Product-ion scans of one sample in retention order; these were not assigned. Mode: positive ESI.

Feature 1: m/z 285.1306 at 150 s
strong (>30%): 283.151 285.134 265.136
medium (5-30%): 243.147 141.082 266.137 170.080 252.071 171.001 176.150 228.061 86.092 211.091 109.058 186.083 256.163 179.107 208.122 169.085 250.075 267.128 157.063 256.062 167.072 126.036 193.088 214.993 215.140

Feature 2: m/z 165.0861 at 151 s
strong (>30%): 165.088
medium (5-30%): 121.097 144.043 123.067 107.084 133.073 141.057 122.031 83.006 135.046 125.023 143.994

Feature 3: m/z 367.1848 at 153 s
strong (>30%): 365.135 367.184
medium (5-30%): 349.169 365.205 243.099
weak (<5%): 320.195 224.101 266.064 112.075 265.218 275.092 157.080 216.064 201.043 288.080 139.044 279.087 298.288 309.175 331.191 290.098 293.057 229.082 122.036 227.053 234.131 331.154 351.181

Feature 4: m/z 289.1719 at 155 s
strong (>30%): 289.176
medium (5-30%): 235.083 211.133 85.034 257.148 100.077 174.075 191.113 140.074 143.104 157.099 123.115 214.084 229.146 254.142 147.049 220.082 165.134 134.981 160.087 186.097 190.103 247.057 95.073 254.054 105.030 147.113 179.104

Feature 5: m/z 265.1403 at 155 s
strong (>30%): 265.139
medium (5-30%): 207.098 193.076 180.058 193.052 204.090 203.050 209.085 206.121 219.128 261.066 209.127 169.073 212.981 249.139 240.096 177.126 210.116 235.055 191.067
weak (<5%): 215.013 215.095 102.059 139.049 245.143 174.096 197.074 231.124

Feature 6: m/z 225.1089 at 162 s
strong (>30%): 225.112 209.152
medium (5-30%): 151.110 207.140 189.092 109.096 207.100 169.120 203.070 194.087 127.117 149.130 211.087 149.069 149.095 164.060 125.092 208.128 179.082 201.070 105.027 134.048 209.122 161.136 174.916 99.081 136.988 99.038

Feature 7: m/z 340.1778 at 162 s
strong (>30%): 338.108 340.180 163.074
medium (5-30%): 323.180 338.187 105.032 197.010 320.178 160.073 127.040 285.191 281.175 151.076 326.099 179.001 268.167 278.056 187.112 193.080 317.097 130.087 195.072 200.146 325.093 89.057 121.040 121.056 148.049

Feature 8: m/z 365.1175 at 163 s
strong (>30%): 363.190 349.177 362.693
medium (5-30%): 363.141 329.076 337.090 143.089 331.158 273.123 350.204 267.040 136.926 233.142 249.142 282.105 343.109 251.097 253.070 320.068 215.021 277.097 363.230 121.032 220.038 362.356 347.148 97.066 264.303

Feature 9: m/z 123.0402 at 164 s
strong (>30%): 123.041 79.048
medium (5-30%): 113.957 105.027 90.950

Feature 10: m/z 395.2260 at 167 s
strong (>30%): 144.073 89.055 133.084 166.088 177.107 393.187 393.216
medium (5-30%): 155.095 124.079 188.099 314.166 135.113 232.124 323.180 164.106 279.131 263.079 376.334 319.129 377.227 221.134 373.225 239.143 377.270 85.060 124.036 153.019 236.186

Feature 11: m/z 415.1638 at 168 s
strong (>30%): 415.164 263.080 245.070
medium (5-30%): 227.056 264.085 413.206
weak (<5%): 281.090 173.066 205.089 247.074 233.077 255.113 119.091 176.100 189.052 211.097 307.153 413.156 342.167 231.092 318.172 329.101 397.386 174.053 185.096 209.048 217.083 231.137

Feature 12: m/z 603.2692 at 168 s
strong (>30%): 415.164
medium (5-30%): 416.168 263.081 245.069 433.175 227.058
weak (<5%): 417.170 337.098 418.181 246.074

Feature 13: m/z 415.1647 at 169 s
strong (>30%): 415.165 263.078 245.069
medium (5-30%): 133.083 227.061 166.086 413.207 177.111 89.054 144.076 188.107 281.086 149.057 221.136 155.102 264.084 232.126
weak (<5%): 124.080 321.187 167.070 308.167 80.050 111.078 355.650 169.045 231.048 197.061 383.210

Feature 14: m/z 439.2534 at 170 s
strong (>30%): 133.082 144.074 166.089 210.115 89.054 437.249 188.099 232.130 221.137 439.249 177.107 199.125
medium (5-30%): 437.217 437.186 283.154 254.145 233.074 353.192 399.075 436.253 117.088 265.144 397.244 122.058 208.137 420.249 251.163 107.065

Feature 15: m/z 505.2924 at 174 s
strong (>30%): 133.083 188.101 89.055 144.075
medium (5-30%): 232.128 175.096 337.102 210.112 102.065 221.137 298.166 177.111 295.153 87.039 217.099 254.143 293.160 274.093 502.216 491.275 232.158 291.116 295.181 166.092 230.144 232.078 424.238 293.037

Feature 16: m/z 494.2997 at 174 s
strong (>30%): 133.083 177.111 89.054 221.138
medium (5-30%): 199.124 155.093 491.764 492.258 433.234 146.090 491.277 337.107 217.105 307.121 385.184 102.064 163.072 107.068 243.146 479.246 427.198 151.037 307.160 492.291 205.099 256.089 284.127 293.180

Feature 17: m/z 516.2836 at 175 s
strong (>30%): 516.285
medium (5-30%): 513.792 513.276
weak (<5%): 166.087 144.076 210.116 254.145 232.129 514.287 233.078 505.292 211.170 505.801 309.168 197.013 177.111 89.053 307.156 95.046 133.081 133.066 311.140 119.046 305.148 383.168 227.090 461.266 482.238

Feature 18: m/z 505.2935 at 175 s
strong (>30%): 295.049 313.057
medium (5-30%): 133.085 314.063 166.087 177.110 233.078 267.048 299.058 89.057 317.067 307.031 285.064 293.132 295.184 144.075 505.294 293.170 294.139 230.067 215.020 329.084 160.991 297.131 149.056 460.147 459.129 188.100

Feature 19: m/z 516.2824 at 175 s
strong (>30%): 516.283
medium (5-30%): 133.082 233.075 307.150 513.285 155.096 89.056 124.074 193.156 305.135 177.109 191.141 513.772 303.122 146.092 309.132 470.095
weak (<5%): 230.068 232.154 409.098 211.169 285.024 142.086 173.108 480.275 221.141 80.052 225.114

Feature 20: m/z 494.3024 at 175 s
strong (>30%): 301.095 303.029
medium (5-30%): 133.084 319.107 459.130 267.055 283.089 283.152 285.063 281.134 305.027 177.113 89.053 460.134 155.095 221.137 124.073 285.118 302.099 230.070 149.054 304.031 233.080 257.108 197.009 284.090 199.120 87.041

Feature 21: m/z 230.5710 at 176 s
strong (>30%): 105.029 197.011 215.022
medium (5-30%): 149.057 179.000 163.025 225.063 150.062 207.050 181.037 160.990 106.032 145.016 217.028
weak (<5%): 212.098 199.011 198.015 118.997 179.983 216.026 151.062 165.020 184.002 211.121 141.133 156.047 180.003 179.062

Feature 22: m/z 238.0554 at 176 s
strong (>30%): 105.029 149.058
medium (5-30%): 212.983 163.108 211.092 163.070 230.998 90.946 182.966 175.140 163.020 200.986 106.032 125.090 221.146
weak (<5%): 179.049 217.087 145.098 149.135 195.941 133.097 203.137 185.095 185.139 211.059 111.076 168.991 181.121

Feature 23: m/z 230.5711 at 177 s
strong (>30%): 105.029 215.020 197.010
medium (5-30%): 207.051 179.000 163.025 149.056 225.064 150.060 106.031 181.035 145.018 160.989 208.056
weak (<5%): 180.004 223.029 211.135 151.108 117.023 193.054 212.104 198.013 151.059 165.017 188.997 169.117 171.104 174.040

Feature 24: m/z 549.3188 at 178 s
strong (>30%): 337.104
medium (5-30%): 338.107 233.078
weak (<5%): 133.085 339.109 337.164 177.113 166.084 234.082 188.096 144.075 547.256 232.128 89.053

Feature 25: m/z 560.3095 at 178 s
strong (>30%): 560.311 133.084 177.110
medium (5-30%): 221.139 89.055 155.099 243.155 351.179 233.076 337.102 557.823 349.164 190.119 557.294 199.124 124.079 385.194 89.040 352.189 146.090 265.164 279.140 558.304 135.098 386.200 349.203 557.787
weak (<5%): 131.067

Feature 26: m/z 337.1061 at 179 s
strong (>30%): 337.105
medium (5-30%): 335.182
weak (<5%): 335.223 251.131 235.094 222.066 141.084 194.089 197.011 230.071 168.098 220.056 257.098 290.099 309.131 148.079 279.079 181.053 319.188 136.065 219.101 193.124 335.040 99.020 155.105 201.094 277.122

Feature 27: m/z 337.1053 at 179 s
strong (>30%): 337.105
medium (5-30%): 335.183
weak (<5%): 267.162 195.026 321.170 259.137 151.106 284.128 289.058 269.110

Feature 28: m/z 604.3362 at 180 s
strong (>30%): 604.336
medium (5-30%): 601.846 133.084 601.327 602.336 337.104 144.074
weak (<5%): 365.139 243.152 89.055 291.158 464.186 381.163 188.096 347.263 391.170 285.049 169.099 602.626 233.067 267.166 366.137 379.171 343.213 177.115 335.180 382.136 583.950

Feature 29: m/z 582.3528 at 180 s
strong (>30%): 177.114 155.098 133.082 337.101 89.055 87.038 102.062 146.089 557.997
medium (5-30%): 579.844 215.066 580.361 338.118 580.315 131.065 221.136 250.068 80.047 247.137 579.314 267.158 145.110 551.301 580.286 137.058 269.022 514.308 109.027

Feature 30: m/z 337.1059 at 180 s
strong (>30%): 337.105
medium (5-30%): 335.183
weak (<5%): 173.126 335.228 250.102

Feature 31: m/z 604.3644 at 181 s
strong (>30%): 133.083 177.111 365.135 277.100 337.110 602.337 221.136
medium (5-30%): 601.835 199.125 166.087 601.326 102.065 124.078 89.055 159.116 338.107 392.166 243.149 87.040 178.113 83.043 561.342 263.085 263.154 188.099 277.158 335.178 351.140

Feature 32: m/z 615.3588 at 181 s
strong (>30%): 133.085 188.101 305.133 337.101 166.089 615.359 177.112 144.074 613.234 276.159 89.058 254.153 232.127 612.325 277.110 613.311 613.704 611.814 221.139 245.135 387.111
medium (5-30%): 613.370 470.479 229.138 323.124 155.095 185.119 167.078

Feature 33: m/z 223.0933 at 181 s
strong (>30%): 223.094
medium (5-30%): 159.967 176.064 194.090 174.069 134.029 143.050 172.047 183.073 90.945 205.157 178.165 101.012 137.093 200.955 105.032 200.982 171.064 181.119 195.052 195.884 205.036 131.081 201.009 216.099 133.064 177.089 107.046

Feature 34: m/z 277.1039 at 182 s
strong (>30%): 277.105
weak (<5%): 223.165 261.149 185.087 241.071 199.076 97.059 183.082 192.091 205.162 234.080 76.034 99.042 266.130 166.039 168.064 181.120 193.082 216.093 85.060 250.036 251.063 132.097 154.110 229.195 275.198 275.236 105.026

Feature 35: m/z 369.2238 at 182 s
strong (>30%): 369.225
medium (5-30%): 367.209 351.216 167.100
weak (<5%): 251.130 293.086 291.194 172.131 211.090 195.095 215.114 367.143 234.099 317.094 352.184 310.204 349.000 353.237 153.090 219.072 318.089 148.047 149.095 151.032 287.344 351.254 257.185 185.130

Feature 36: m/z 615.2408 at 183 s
strong (>30%): 615.240
medium (5-30%): 613.234
weak (<5%): 316.110 612.222 281.154 612.318 613.374 337.110 612.369 386.222 365.134 183.113 283.168 338.120 385.179 476.744 241.074 225.130 250.091 490.913 163.034 385.125 123.040 315.745 247.093 415.090 465.882 479.305

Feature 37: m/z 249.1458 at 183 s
strong (>30%): 249.145
medium (5-30%): 129.050
weak (<5%): 123.076 213.047 165.100 204.090 179.071 140.030 143.008 205.014 168.990 178.999 195.137 173.046 187.975 199.100 213.113

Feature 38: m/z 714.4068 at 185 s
strong (>30%): 714.403
medium (5-30%): 369.222 367.211 229.135 231.131 245.161 155.098 712.312 125.057 389.188 709.469 479.887 189.119 407.208 646.145 353.146 399.043 606.072 712.416 133.086 191.115 365.165 701.252 711.364 135.090 436.860 517.299 554.841

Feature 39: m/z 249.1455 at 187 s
strong (>30%): 249.145
medium (5-30%): 149.130 175.149
weak (<5%): 207.089 197.091 227.106 121.102 231.134 196.062 123.079 223.167 197.013 231.041 193.157 163.027 245.069

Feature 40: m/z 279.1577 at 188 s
strong (>30%): 279.156
medium (5-30%): 211.073 225.093
weak (<5%): 193.066 247.073 168.070 259.091 181.097 258.083 203.116 179.064 203.133 218.988 224.080 226.095 105.029 160.105 244.107 187.144 210.132 97.094 187.110 212.081 216.054 217.156 99.076 147.119 182.022

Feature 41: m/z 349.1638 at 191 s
strong (>30%): 349.162
medium (5-30%): 333.200 347.106 347.183 331.184
weak (<5%): 262.110 289.105 295.227 318.169 95.082 299.136 334.208 226.107 123.111 125.091 249.179 291.149 288.928 329.229 125.021 137.100 195.105 263.058 273.176 93.030 139.109 163.114 199.072

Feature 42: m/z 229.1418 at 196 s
strong (>30%): 229.141 109.096
medium (5-30%): 149.058 149.011 227.038 208.120 193.090 200.094 186.057 152.056 137.093 167.059 144.953 103.037 173.112 156.107 173.092 227.121 182.095 189.083 193.121 117.051 210.161 213.145

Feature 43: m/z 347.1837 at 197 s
strong (>30%): 347.185
medium (5-30%): 275.202 328.229 285.185 293.215 151.108 133.099 125.093 81.067
weak (<5%): 189.118 204.058 157.088 155.100 203.139 291.195 292.198 135.115 247.065 345.225 181.127 269.196 150.100 179.106 188.074 195.092 235.171 309.204 249.163

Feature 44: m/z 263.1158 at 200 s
strong (>30%): 261.108
medium (5-30%): 263.115 139.033 169.097
weak (<5%): 193.096 81.065 242.037 184.093 189.053 230.071 260.959 98.062 148.119 225.107 226.900 221.027 236.095 254.107 95.082 105.022 246.116 250.254 181.120 207.072 209.071 158.106 187.083 258.945

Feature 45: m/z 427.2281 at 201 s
strong (>30%): 427.232
medium (5-30%): 425.259 211.095 409.108 217.125 261.109 425.217 425.181 123.115 254.116 175.119 197.131 281.185 341.140 369.224 143.103 195.133 233.083 343.194 344.161 191.136 195.108
weak (<5%): 120.084 156.021 317.133 407.200 99.041 235.004

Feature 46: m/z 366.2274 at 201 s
strong (>30%): 366.227
medium (5-30%): 364.207 364.184 273.142 245.087 346.211 169.047 335.090 364.063 187.115 339.953 145.052 167.051 291.179 307.172 112.982 134.099 334.166 135.090 241.108 330.166 177.086 221.073 263.159 282.125 295.055 309.204 355.114

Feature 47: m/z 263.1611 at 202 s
strong (>30%): 261.108 263.161
weak (<5%): 169.085 211.069 260.945

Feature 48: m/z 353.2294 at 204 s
strong (>30%): 353.231
medium (5-30%): 351.215
weak (<5%): 335.197 155.103 351.273 351.124 351.157 334.206 264.158 333.201

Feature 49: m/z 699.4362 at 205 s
strong (>30%): 699.436 369.196 387.205
medium (5-30%): 697.413 370.198 367.179 385.184 353.231 388.202
weak (<5%): 247.091 287.158 697.346 173.111 394.152 351.187 351.222 465.180 514.253 366.736 461.246 391.201 153.053 223.146 330.251 526.307 183.092 286.080 600.042

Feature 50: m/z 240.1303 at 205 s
strong (>30%): 163.073
medium (5-30%): 105.029 117.087 164.076
weak (<5%): 123.041 99.075

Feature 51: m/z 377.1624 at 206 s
strong (>30%): 258.101
medium (5-30%): 197.083
weak (<5%): 259.104 295.086 313.095 206.089 197.011 260.097 215.021 149.056 209.064 178.998 145.068

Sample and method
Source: Homo sapiens
Instrument: maXis
Sample: material: skin; clinical group: healthy
Data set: DrugMetabolism
Repository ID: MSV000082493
